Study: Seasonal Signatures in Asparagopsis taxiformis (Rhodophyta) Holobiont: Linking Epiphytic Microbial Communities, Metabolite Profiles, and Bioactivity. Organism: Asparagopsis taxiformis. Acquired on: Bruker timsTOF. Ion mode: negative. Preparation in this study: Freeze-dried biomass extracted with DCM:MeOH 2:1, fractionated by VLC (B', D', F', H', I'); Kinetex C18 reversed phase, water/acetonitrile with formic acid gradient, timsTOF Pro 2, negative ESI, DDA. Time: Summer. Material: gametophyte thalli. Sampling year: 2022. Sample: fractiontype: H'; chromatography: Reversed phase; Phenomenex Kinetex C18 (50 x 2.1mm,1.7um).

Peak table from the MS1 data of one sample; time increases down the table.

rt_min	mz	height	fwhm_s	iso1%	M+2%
12.21	403.8231	1.6e3	28	-	-
12.21	408.8560	1.4e3	11	-	-
12.21	602.7602	1.3e3	16	-	-
12.22	395.8509	1.8e3	20	-	-
12.22	580.8129	1.5e3	17	-	-
12.22	562.8000	1.5e3	25	-	-
12.24	367.8832	3.5e3	23	-	-
12.24	375.8551	3.0e3	32	-	-
12.24	417.8619	1.5e3	13	-	-
12.26	401.8713	2.1e3	24	-	-
12.26	668.7325	1.3e3	17	-	-
12.28	162.9603	3.4e3	54	-	-
12.28	376.9072	2.4e3	50	-	-
12.28	423.8186	2.0e3	24	-	-
12.28	540.8206	1.6e3	19	-	-
12.28	134.9732	1.4e3	7	-	-
12.28	172.8429	1.0e3	9	-	-
12.29	474.8485	1.5e3	16	-	-
12.31	416.8997	2.3e3	39	-	-
12.31	204.9709	1.8e3	51	-	-
12.31	220.9143	1.6e3	48	-	-
12.33	140.9783	3.5e3	59	-	-
12.33	244.9062	1.9e3	65	-	-
12.33	184.9679	1.6e3	12	-	-
12.36	350.8704	3.3e3	48	-	-
12.36	428.8363	1.7e3	19	-	-
12.36	384.8765	1.7e3	24	-	-
12.36	328.8873	1.2e3	11	-	-
12.38	434.8549	2.3e3	46	-	-
12.40	310.9355	2.1e3	53	-	-
12.40	476.8370	1.4e3	17	-	-
12.41	436.8440	1.9e3	33	-	-
12.46	204.9134	2.3e3	67	-	-
12.48	540.8190	1.4e3	8	-	-
12.53	224.9162	1.9e3	68	-	-
12.55	264.9087	2.3e3	52	-	-
12.55	370.8732	2.1e3	49	-	-
12.65	273.8840	1.4e3	19	-	-
12.76	304.9017	1.4e3	9	-	-
12.81	118.9520	1.1e3	8	-	-
12.86	352.8623	1.7e3	8	-	-
12.88	154.9476	1.2e3	10	-	-
12.89	134.9734	1.3e3	16	-	-
13.15	246.9303	1.3e3	8	-	-
13.27	201.0258	2.0e3	41	-	-
13.30	217.0035	3.4e3	48	-	-
13.39	270.9431	1.6e3	36	-	-
13.44	255.2333	1.7e3	68	-	-
13.46	328.8804	3.4e3	64	-	-
13.49	156.9435	1.7e3	36	-	-
13.49	310.9356	1.4e3	24	-	-
13.53	500.8154	1.8e3	28	-	-
13.53	376.9073	1.4e3	26	-	-
13.54	394.8515	3.3e3	43	-	-
13.54	262.9082	1.4e3	26	-	-
13.56	288.8879	2.0e3	54	-	-
13.58	434.8457	2.5e3	44	-	-
13.62	506.8328	2.4e3	34	-	-
13.62	244.9061	2.2e3	48	-	-
13.62	204.9710	1.6e3	44	-	-
13.62	246.9304	1.5e3	24	-	-
13.64	390.8320	2.1e3	38	-	-
13.66	310.8781	2.2e3	49	-	-
13.66	246.9426	1.3e3	15	-	-
13.68	204.9135	3.3e3	44	-	-
13.70	321.0814	1.5e3	5	-	-
13.70	447.0101	1.3e3	5	-	-
13.72	339.0036	3.5e3	11	-	-
13.72	512.9813	1.9e3	8	-	-
13.72	343.0633	1.7e3	8	-	-
13.74	407.0166	2.4e3	10	-	-
13.74	341.0454	1.4e3	8	-	-
13.80	184.9683	1.4e3	19	-	-
13.82	416.8424	1.8e3	35	-	-
13.82	161.1006	1.6e3	9	-	-
13.83	350.8395	2.5e3	36	-	-
13.83	456.8350	1.4e3	5	-	-
13.85	352.8633	1.7e3	39	-	-
13.85	261.0260	1.4e3	4	-	-
13.87	237.0994	1.4e3	5	-	-
13.87	300.8106	1.3e3	20	-	-
13.87	392.8548	1.1e3	5	-	-
13.90	284.8678	3.4e3	40	-	-
13.90	456.8041	1.7e3	30	-	-
13.98	291.2000	2.8e3	7	-	-
13.98	206.1549	2.5e3	5	-	-
13.99	180.9263	1.5e3	23	-	-
14.01	311.1690	2.0e3	4	-	-
14.04	305.2162	2.6e3	6	-	-
14.04	240.0795	1.1e3	9	-	-
14.08	325.1849	2.5e3	6	-	-
14.08	196.8693	1.8e3	54	-	-
14.10	246.8984	2.3e3	34	-	-
14.19	274.1818	2.0e3	4	-	-
14.24	286.8913	1.3e3	7	-	-
14.26	216.8540	2.5e3	54	-	-
14.30	566.4792	1.7e3	14	-	-
14.31	429.2136	2.2e3	63	-	-
14.31	469.2392	1.3e3	15	-	-
14.35	419.1516	2.9e3	19	-	-
14.35	429.2472	2.3e3	55	-	-
14.35	443.1417	2.0e3	34	-	-
14.36	256.8469	2.0e3	56	-	-
14.36	325.3114	1.9e3	21	-	-
14.36	421.1494	1.5e3	10	-	-
14.36	115.9208	1.3e3	33	-	-
14.38	312.2915	1.6e3	35	-	-
14.40	691.2870	2.7e3	34	-	-
14.40	307.1957	2.3e3	34	-	-
14.40	449.2943	1.8e3	26	-	-
14.40	804.5011	1.5e3	15	-	-
14.41	840.4771	1.8e3	27	-	-
14.41	225.1863	1.7e3	4	-	-
14.41	719.3164	9.9e2	7	-	-
14.43	703.5956	1.7e3	27	-	-
14.43	343.2681	1.7e3	33	-	-
14.43	130.9443	1.5e3	28	-	-
14.43	174.8411	1.4e3	22	-	-
14.43	587.3394	1.4e3	18	-	-
14.45	511.3599	2.8e3	26	-	-
14.45	617.4827	1.9e3	24	-	-
14.45	221.0674	1.8e3	37	-	-
14.47	284.2597	3.1e3	29	-	-
14.47	467.2313	2.4e3	37	-	-
14.47	453.2709	2.4e3	25	-	-
14.47	213.1865	1.8e3	7	-	-
14.47	676.2691	1.6e3	19	-	-
14.47	158.9393	1.4e3	31	-	-
14.48	184.8638	1.6e3	19	-	-
14.50	533.3520	3.0e3	31	42	-
14.50	375.2936	2.8e3	31	-	-
14.50	240.0790	1.7e3	40	-	-
14.52	519.3908	3.4e3	25	44	-
14.52	409.2654	3.1e3	35	-	-
14.52	475.3861	1.6e3	23	-	-
14.52	170.8452	1.5e3	24	-	-
14.53	700.3242	3.3e3	31	38	-
14.53	468.2891	2.2e3	35	-	-
14.55	174.8873	2.9e3	34	-	-
14.57	686.3082	1.6e3	20	-	-
14.59	718.3151	3.3e3	45	-	-
14.60	154.9475	2.7e3	53	-	-
14.60	236.9164	1.4e3	12	-	-
14.62	156.9551	1.3e3	9	-	-
14.62	883.5576	1.2e3	18	-	-
14.64	239.2019	2.9e3	8	-	-
14.64	135.8948	1.8e3	40	-	-
14.64	680.5506	1.8e3	23	-	-
14.64	198.8967	1.7e3	27	-	-
14.64	465.2244	1.6e3	29	-	-
14.64	188.9054	1.5e3	28	-	-
14.68	276.8751	2.6e3	24	-	-
14.77	261.0601	1.2e3	14	-	-
